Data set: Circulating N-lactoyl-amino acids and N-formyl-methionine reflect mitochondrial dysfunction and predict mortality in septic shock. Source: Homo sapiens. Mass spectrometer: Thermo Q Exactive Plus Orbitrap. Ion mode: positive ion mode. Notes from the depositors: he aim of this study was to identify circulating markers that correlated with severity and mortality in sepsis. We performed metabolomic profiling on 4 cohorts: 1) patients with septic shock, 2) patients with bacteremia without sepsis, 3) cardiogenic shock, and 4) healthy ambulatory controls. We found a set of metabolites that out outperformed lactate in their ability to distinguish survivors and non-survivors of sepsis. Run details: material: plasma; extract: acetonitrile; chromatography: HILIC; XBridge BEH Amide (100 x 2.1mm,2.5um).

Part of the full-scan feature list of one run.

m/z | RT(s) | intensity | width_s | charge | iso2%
176.092 | 294 | 1.3e5 | 5 | - | -
103.050 | 294 | 5.2e4 | 12 | - | -
523.048 | 295 | 5.6e5 | 6 | - | -
398.033 | 295 | 5.4e5 | 5 | - | -
251.037 | 295 | 5.0e5 | 5 | - | -
158.081 | 295 | 2.9e5 | 7 | - | -
85.028 | 295 | 2.7e5 | 5 | - | -
273.018 | 295 | 2.1e5 | 6 | - | -
131.081 | 295 | 1.8e5 | 5 | - | -
795.059 | 295 | 1.7e5 | 5 | - | -
145.134 | 295 | 1.0e5 | 7 | - | -
525.043 | 295 | 8.7e4 | 5 | - | -
128.107 | 295 | 6.5e4 | 18 | - | -
110.071 | 295 | 6.3e4 | 14 | - | -
294.155 | 296 | 7.9e5 | 7 | 1 | -
114.055 | 296 | 4.9e5 | 7 | - | -
420.015 | 296 | 3.1e5 | 5 | - | -
300.175 | 296 | 2.9e5 | 7 | - | -
174.112 | 296 | 2.5e5 | 11 | - | -
184.090 | 296 | 2.0e5 | 14 | - | -
314.084 | 296 | 1.7e5 | 5 | - | -
198.074 | 296 | 1.4e5 | 7 | - | -
328.067 | 296 | 1.3e5 | 6 | - | -
240.109 | 296 | 1.2e5 | 6 | - | -
127.019 | 296 | 1.0e5 | 6 | - | -
163.978 | 296 | 1.0e5 | 6 | - | -
628.129 | 296 | 8.6e4 | 7 | - | -
147.113 | 296 | 5.4e4 | 12 | - | -
239.091 | 298 | 5.8e5 | 6 | - | -
154.047 | 298 | 5.1e5 | 5 | - | -
128.071 | 298 | 4.9e5 | 7 | - | -
322.157 | 298 | 3.9e5 | 6 | - | -
185.960 | 298 | 2.5e5 | 6 | - | -
203.036 | 298 | 2.3e5 | 16 | - | -
181.053 | 298 | 2.2e5 | 8 | - | -
332.111 | 298 | 1.9e5 | 5 | - | -
475.063 | 298 | 1.9e5 | 4 | - | -
244.111 | 298 | 1.5e5 | 5 | - | -
381.106 | 298 | 1.3e5 | 7 | - | -
132.066 | 298 | 1.2e5 | 9 | - | -
431.165 | 298 | 1.2e5 | 13 | - | -
644.078 | 298 | 1.1e5 | 7 | - | -
180.102 | 298 | 1.0e5 | 6 | - | -
292.103 | 298 | 7.0e4 | 6 | - | -
95.024 | 298 | 5.0e4 | 6 | - | -
196.023 | 299 | 8.5e5 | 7 | - | -
205.121 | 299 | 7.5e5 | 5 | - | -
206.136 | 299 | 7.5e5 | 5 | - | -
104.992 | 299 | 3.4e5 | 6 | - | -
208.140 | 299 | 3.1e5 | 6 | - | -
100.112 | 299 | 2.3e5 | 12 | - | -
350.049 | 299 | 1.9e5 | 6 | - | -
220.004 | 299 | 1.8e5 | 7 | - | -
388.040 | 299 | 1.1e5 | 6 | - | -
202.541 | 299 | 1.1e5 | 5 | - | -
245.097 | 299 | 9.4e4 | 5 | - | -
246.095 | 300 | 6.0e5 | 5 | - | -
146.081 | 300 | 4.6e5 | 7 | - | -
230.152 | 300 | 3.0e5 | 6 | - | -
252.115 | 300 | 1.7e5 | 5 | - | -
201.073 | 300 | 1.3e5 | 5 | - | -
221.076 | 300 | 1.1e5 | 6 | - | -
143.081 | 300 | 6.2e4 | 7 | - | -
184.058 | 301 | 1.1e6 | 5 | - | -
251.137 | 301 | 1.0e6 | 5 | 1 | -
137.071 | 301 | 1.0e6 | 9 | - | -
167.074 | 301 | 7.9e5 | 7 | - | -
233.063 | 301 | 7.5e5 | 7 | - | -
188.176 | 301 | 5.4e5 | 35 | - | -
228.086 | 301 | 5.0e5 | 6 | - | -
84.081 | 301 | 4.5e5 | 9 | - | -
359.124 | 301 | 4.4e5 | 10 | - | -
167.031 | 301 | 4.4e5 | 7 | - | -
195.074 | 301 | 3.7e5 | 7 | - | -
95.060 | 301 | 3.5e5 | 5 | - | -
160.037 | 301 | 3.5e5 | 6 | - | -
359.135 | 301 | 2.1e5 | 8 | - | -
197.090 | 301 | 2.0e5 | 5 | - | -
286.119 | 301 | 1.7e5 | 5 | - | -
386.124 | 301 | 1.4e5 | 12 | - | -
572.235 | 301 | 8.6e4 | 9 | - | -
503.114 | 302 | 1.1e6 | 7 | 1 | -
231.134 | 302 | 8.0e5 | 6 | - | -
374.035 | 302 | 7.5e5 | 7 | - | -
467.177 | 302 | 6.4e5 | 6 | 1 | -
166.083 | 302 | 4.9e5 | 5 | - | -
284.149 | 302 | 4.8e5 | 6 | - | -
208.094 | 302 | 4.2e5 | 6 | - | -
116.756 | 302 | 3.4e5 | 6 | - | -
200.035 | 302 | 2.6e5 | 7 | - | -
430.161 | 302 | 2.5e5 | 10 | - | -
418.025 | 302 | 2.4e5 | 6 | - | -
501.198 | 302 | 1.7e5 | 7 | - | -
169.058 | 302 | 1.5e5 | 8 | - | -
721.142 | 302 | 1.4e5 | 6 | - | -
288.085 | 302 | 1.4e5 | 8 | - | -
411.049 | 302 | 1.1e5 | 6 | - | -
376.030 | 302 | 1.1e5 | 5 | - | -
334.137 | 302 | 1.0e5 | 7 | - | -
289.071 | 302 | 9.5e4 | 7 | - | -
